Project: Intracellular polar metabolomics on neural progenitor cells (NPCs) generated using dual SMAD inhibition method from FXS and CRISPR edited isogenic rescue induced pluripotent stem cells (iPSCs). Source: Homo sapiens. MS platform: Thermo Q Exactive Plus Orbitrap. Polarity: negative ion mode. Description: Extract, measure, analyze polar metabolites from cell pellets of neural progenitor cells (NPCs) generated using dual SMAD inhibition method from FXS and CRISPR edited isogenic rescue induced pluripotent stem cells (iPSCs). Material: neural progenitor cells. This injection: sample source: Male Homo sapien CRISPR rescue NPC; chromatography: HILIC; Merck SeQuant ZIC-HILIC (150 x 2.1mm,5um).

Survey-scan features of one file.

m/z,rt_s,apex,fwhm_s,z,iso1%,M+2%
308.992,579,1.5e5,10,-,-,-
150.979,579,1.1e5,13,-,-,-
157.030,579,9.2e4,9,-,-,-
237.981,579,8.2e4,10,-,-,-
171.067,580,6.0e5,11,-,-,-
82.040,580,3.5e5,6,-,-,-
266.968,580,3.2e5,16,-,-,-
229.522,580,2.3e5,12,2,28,-
152.926,580,2.1e5,30,-,-,-
415.035,580,1.1e5,4,-,-,-
183.066,580,1.0e5,6,-,-,-
137.949,580,9.5e4,21,-,-,-
237.091,580,9.2e4,10,-,-,-
223.073,580,8.3e4,7,-,-,-
317.058,580,4.9e5,10,1,9,4
386.970,582,8.3e4,9,1,14,-
409.146,583,1.7e5,10,-,-,-
254.937,583,1.7e5,19,-,-,-
133.023,583,1.0e5,6,-,-,-
134.042,583,9.7e4,6,-,-,-
85.028,584,7.0e5,69,-,-,-
133.020,584,3.4e5,11,-,-,-
168.066,584,9.3e4,37,-,-,-
176.943,584,9.2e4,6,-,-,-
171.077,584,7.9e4,13,-,-,-
158.126,584,7.3e4,10,-,-,-
120.065,586,3.8e5,87,-,-,-
96.976,586,3.4e5,9,-,-,-
387.118,586,2.6e5,10,1,16,-
196.894,586,2.2e5,17,-,-,-
272.948,586,1.7e5,14,-,-,-
423.162,586,1.3e5,27,-,-,-
213.089,586,1.2e5,7,-,-,-
148.062,586,1.1e5,9,-,-,-
166.061,586,1.0e5,6,-,-,-
108.055,586,8.6e4,7,-,-,-
165.018,586,8.5e4,14,-,-,-
164.046,586,7.7e4,6,-,-,-
173.082,587,1.7e5,7,-,-,-
201.078,587,1.2e5,6,-,-,-
152.046,587,1.1e5,7,-,-,-
185.082,587,9.8e4,7,-,-,-
120.019,587,9.3e4,7,-,-,-
139.937,587,9.2e4,14,-,-,-
150.055,587,8.9e4,33,-,-,-
76.003,587,8.8e4,6,-,-,-
204.088,587,7.4e4,11,-,-,-
211.073,587,7.3e4,7,-,-,-
289.033,589,6.1e5,11,1,8,-
96.977,589,3.5e5,4,-,-,-
394.847,589,3.4e5,11,1,19,6
196.976,589,1.7e5,17,-,-,-
149.008,589,1.6e5,11,-,-,-
154.050,589,1.1e5,33,-,-,-
209.030,589,8.6e4,9,-,-,-
237.902,589,8.0e4,13,-,-,-
319.044,589,2.3e5,24,1,10,-
109.941,590,9.7e4,7,-,-,-
391.967,590,7.7e4,7,-,-,-
256.918,590,7.3e4,7,-,-,-
314.880,590,8.5e5,24,-,-,-
560.141,591,5.1e5,10,1,22,6
421.066,591,3.5e5,10,1,14,-
535.038,591,3.2e5,11,1,19,-
296.870,591,3.0e5,23,-,-,-
152.985,591,2.7e5,26,-,-,-
406.915,591,1.7e5,12,-,-,-
88.987,591,1.3e5,16,-,-,-
109.003,591,1.2e5,72,-,-,-
293.990,591,1.0e5,9,-,-,-
315.880,591,9.5e4,23,1,9,-
153.055,591,8.6e4,29,-,-,-
226.996,591,7.7e4,9,-,-,-
426.914,592,1.4e5,9,-,-,-
533.207,592,9.8e4,7,1,31,-
121.051,593,8.0e5,14,-,-,-
122.035,593,7.8e5,13,-,-,-
134.035,593,7.5e5,10,-,-,-
159.067,593,6.8e5,7,-,-,-
136.050,593,6.5e5,6,-,-,-
82.028,593,6.5e5,16,-,-,-
80.964,593,6.5e5,36,-,-,-
81.044,593,5.7e5,14,-,-,-
130.040,593,5.4e5,13,-,-,-
186.078,593,5.0e5,13,-,-,-
150.066,593,4.9e5,9,-,-,-
108.019,593,4.9e5,11,-,-,-
124.050,593,4.3e5,7,-,-,-
82.040,593,4.2e5,9,-,-,-
175.062,593,4.2e5,14,-,-,-
107.024,593,4.0e5,13,-,-,-
162.066,593,4.0e5,7,-,-,-
149.045,593,3.6e5,31,-,-,-
95.024,593,3.4e5,16,-,-,-
189.077,593,3.2e5,14,-,-,-
172.062,593,2.7e5,13,-,-,-
144.056,593,2.7e5,13,-,-,-
158.046,593,2.6e5,9,-,-,-
116.024,593,2.6e5,7,-,-,-
108.038,593,1.9e5,13,-,-,-
